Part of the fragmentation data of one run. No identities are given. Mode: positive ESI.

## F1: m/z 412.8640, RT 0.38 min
80.949=21.9
82.946=12.9
85.066=3.1
87.045=3.1
89.060=4.5
90.977=7.8
98.106=9.4
170.959=7.8
171.006=11.6
189.016=23.8
214.919=9.8
232.929=65.4
232.951=3.3
234.962=6.9
250.939=100.0
255.945=13.0
273.956=13.3
282.907=4.2
300.917=4.2
301.142=41.0
327.079=10.7
328.082=23.7
370.128=3.5

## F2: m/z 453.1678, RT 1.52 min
98.108=4.9
112.978=2.3
147.160=2.4
341.861=2.5
453.168=100.0

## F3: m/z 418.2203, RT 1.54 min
119.086=100.0
120.089=64.9
121.093=18.1

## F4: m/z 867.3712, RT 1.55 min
98.105=4.5
437.194=3.5
453.169=100.0
454.172=20.9

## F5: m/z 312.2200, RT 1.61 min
80.949=13.1
82.946=5.0
85.102=4.1
161.096=5.8
182.084=14.6
184.100=9.5
186.913=9.8
197.108=13.2
204.923=9.6
225.139=40.7
226.143=5.3
227.118=78.2
228.126=100.0
229.135=11.5
244.871=7.9
255.150=75.7
256.153=10.4
281.202=38.3
282.206=6.5
295.202=3.9
297.197=4.3
312.218=16.5

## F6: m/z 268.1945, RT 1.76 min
80.949=7.6
85.102=5.0
166.066=20.2
167.070=3.2
183.092=100.0
184.100=53.4
185.108=18.2
211.124=71.0
212.127=8.6
253.171=9.9
268.192=42.6

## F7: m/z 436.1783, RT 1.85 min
119.086=100.0
120.089=14.1

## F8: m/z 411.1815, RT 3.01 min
62.061=4.4
102.092=3.3
111.045=4.4
133.065=100.0
134.069=6.9
255.233=17.6
272.259=10.0
312.290=48.8
327.079=4.3

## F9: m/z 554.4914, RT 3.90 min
68.965=3.4
80.949=5.0
89.060=4.5
90.978=4.5
133.087=4.2
281.223=12.3
309.291=100.0
310.294=15.1
337.217=6.4
369.277=3.6
464.423=26.3
465.426=7.0
554.490=6.5

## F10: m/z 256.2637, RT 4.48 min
57.071=1.0
81.071=1.5
83.086=1.0
84.960=7.1
95.086=2.3
97.102=1.2
102.971=2.4
104.107=1.4
109.102=1.5
116.107=1.0
120.981=3.7
121.102=1.1
123.117=1.0
138.992=1.2
143.997=1.0
158.928=1.3
176.939=6.5
186.923=1.7
194.949=6.3
199.954=1.2
204.934=14.8
214.917=2.1
222.944=15.5
227.949=2.6
232.929=23.0
245.960=2.2
250.939=31.5
251.945=1.1
256.264=100.0

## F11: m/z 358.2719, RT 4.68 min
69.050=7.4
80.949=20.8
82.946=5.0
87.045=4.1
88.076=4.3
89.060=8.4
90.977=18.1
91.058=15.8
95.086=3.8
103.040=5.0
106.087=4.7
107.967=4.2
114.074=4.0
133.086=6.4
220.935=4.6
224.940=3.9
232.929=4.3
244.902=4.8
250.939=4.1
272.875=3.4
278.888=12.1
296.295=100.0
296.332=21.0
296.898=9.7
297.300=21.4
300.868=4.4
326.334=6.5
328.864=21.4
340.355=6.1
358.273=42.0

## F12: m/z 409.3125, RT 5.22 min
80.949=12.9
81.019=100.0
82.946=3.1
89.060=4.7
90.977=4.2
94.027=40.1
108.042=12.0
122.058=8.1
133.086=3.0
136.073=10.4
150.089=15.0
164.105=10.3
178.121=15.6
192.137=6.9
206.152=11.1
248.163=4.6
250.178=47.9
251.181=7.3
266.173=11.4
362.332=5.6

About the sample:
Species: Mus musculus
Instrument: Q Exactive Plus
Study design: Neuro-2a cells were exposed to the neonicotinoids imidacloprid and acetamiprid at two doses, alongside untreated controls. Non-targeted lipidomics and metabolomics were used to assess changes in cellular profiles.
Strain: Neuro-2a
Dose: 0
Material: cells
Treatment: untreated control
Project: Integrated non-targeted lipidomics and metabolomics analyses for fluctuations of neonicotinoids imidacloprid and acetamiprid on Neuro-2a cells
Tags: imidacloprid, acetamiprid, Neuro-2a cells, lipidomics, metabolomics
